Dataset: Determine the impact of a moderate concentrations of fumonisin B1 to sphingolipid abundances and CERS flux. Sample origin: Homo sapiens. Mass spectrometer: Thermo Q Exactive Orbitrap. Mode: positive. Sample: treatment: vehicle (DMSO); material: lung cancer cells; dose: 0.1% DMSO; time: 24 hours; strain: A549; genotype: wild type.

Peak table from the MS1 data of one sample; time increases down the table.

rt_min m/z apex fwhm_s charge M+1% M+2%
14.93 829.727 1.2e6 16 - - -
14.93 551.504 8.6e5 16 1 43 7
14.93 678.667 2.8e5 6 1 38 -
14.93 1468.012 2.3e5 8 - - -
14.93 901.648 2.1e5 11 - - -
14.93 1664.459 2.0e5 5 1 140 -
14.93 1387.967 1.7e5 9 - - -
14.93 656.634 1.7e5 24 - - -
14.93 676.661 1.6e5 6 1 67 -
14.94 1471.957 2.0e5 10 1 68 -
14.94 842.246 1.7e5 6 2 82 -
14.94 1491.928 1.5e5 9 - - -
14.96 1467.009 2.6e5 11 - - -
14.98 1425.982 5.3e5 9 1 85 48
14.98 1469.945 3.5e5 9 1 95 -
14.98 686.642 2.4e5 6 1 50 -
14.99 1447.964 1.1e6 8 1 82 44
14.99 648.657 7.9e5 6 1 36 9
14.99 666.667 5.4e5 6 1 44 -
14.99 693.559 4.4e5 12 1 44 -
14.99 646.650 4.2e5 6 1 66 -
14.99 688.649 3.8e5 7 1 38 -
14.99 944.709 2.4e5 10 - - -
14.99 370.355 3.6e5 16 - - -
14.99 664.661 3.0e5 7 1 63 -
15.00 922.727 1.7e6 9 1 60 21
15.00 1492.932 1.6e5 8 - - -
15.01 694.635 3.8e5 8 1 38 -
15.02 688.603 9.5e5 12 1 52 -
15.02 659.598 1.9e5 7 1 34 -
15.03 799.680 3.5e5 13 1 60 -
15.03 523.473 2.4e5 17 1 41 -
15.03 699.591 1.9e5 9 1 56 -
15.03 814.670 1.5e5 12 - - -
15.05 861.715 1.8e5 11 1 31 -
15.08 925.747 1.8e5 23 - - -
15.09 900.802 1.9e6 118 - - -
15.09 873.695 3.8e5 11 1 69 22
15.09 948.743 3.4e5 13 1 63 23
15.09 860.712 2.6e5 12 - - -
15.09 906.759 2.3e5 55 - - -
15.10 1376.970 3.6e5 8 1 45 -
15.12 1392.993 1.3e6 9 1 82 41
15.12 1397.949 6.9e5 9 1 91 41
15.12 1375.966 3.9e5 8 - - -
15.12 1435.963 3.0e5 10 1 83 -
15.12 1419.931 2.4e5 8 1 95 -
15.13 1413.982 1.6e5 8 1 87 38
15.14 1431.009 6.0e5 9 1 89 38
15.14 1249.351 4.5e5 25 - - -
15.15 749.621 2.9e5 16 - - -
15.18 899.792 1.1e6 16 - - -
15.19 1250.351 5.7e5 22 2 86 -
15.19 963.822 1.9e5 21 - - -
15.19 750.625 1.5e5 16 - - -
15.19 913.805 1.6e5 32 1 40 67
15.20 898.789 1.7e6 15 - - -
15.20 744.666 8.1e5 17 1 54 18
15.20 892.828 5.0e5 15 - - -
15.20 914.763 4.1e5 15 1 60 26
15.20 595.554 3.5e5 15 - - -
15.20 608.567 3.1e5 15 - - -
15.20 856.716 1.7e5 12 - - -
15.21 1249.851 5.4e5 25 1 93 55
15.23 886.727 5.9e5 15 - - -
15.24 594.551 8.7e5 15 - - -
15.24 1473.979 4.8e5 9 1 88 -
15.24 1469.936 1.9e5 13 - - -
15.24 820.849 1.8e5 8 1 50 -
15.25 962.818 2.5e5 32 - - -
15.26 1469.024 9.1e5 10 1 90 49
15.26 1445.945 1.1e6 11 1 82 -
15.26 575.504 5.5e5 10 1 40 -
15.26 1467.927 4.5e5 12 - - -
15.26 1248.852 2.9e5 22 - - -
15.26 1475.986 1.9e5 7 - - -
15.27 887.731 3.6e5 12 - - -
15.28 1404.992 2.5e5 10 1 29 -
15.28 1439.936 2.4e5 9 1 78 54
15.29 1401.982 1.8e6 10 1 82 -
15.29 874.787 6.6e5 18 - - -
15.30 912.743 2.6e5 12 1 60 -
15.30 1462.920 1.6e5 9 1 43 -
15.31 1286.860 1.7e5 27 - - -
15.31 1446.445 1.6e5 5 1 66 -
15.32 1468.931 4.1e5 12 - - -
15.33 699.595 1.0e6 6 1 42 9
15.33 875.790 4.7e5 19 - - -
15.33 889.806 4.2e5 52 - - -
15.33 995.790 2.4e5 20 1 44 -
15.33 720.651 1.5e5 12 1 53 -
15.33 721.578 1.5e5 7 1 61 -
15.34 1287.860 1.5e5 30 - - -
15.35 890.809 1.5e5 47 - - -
15.37 858.732 1.8e5 14 1 47 -
15.38 1001.837 4.1e5 43 1 43 12
15.39 782.724 2.5e5 18 - - -
15.39 971.748 1.5e5 25 - - -
15.40 1457.024 2.9e5 10 1 88 47
15.40 744.593 1.5e5 6 1 62 -
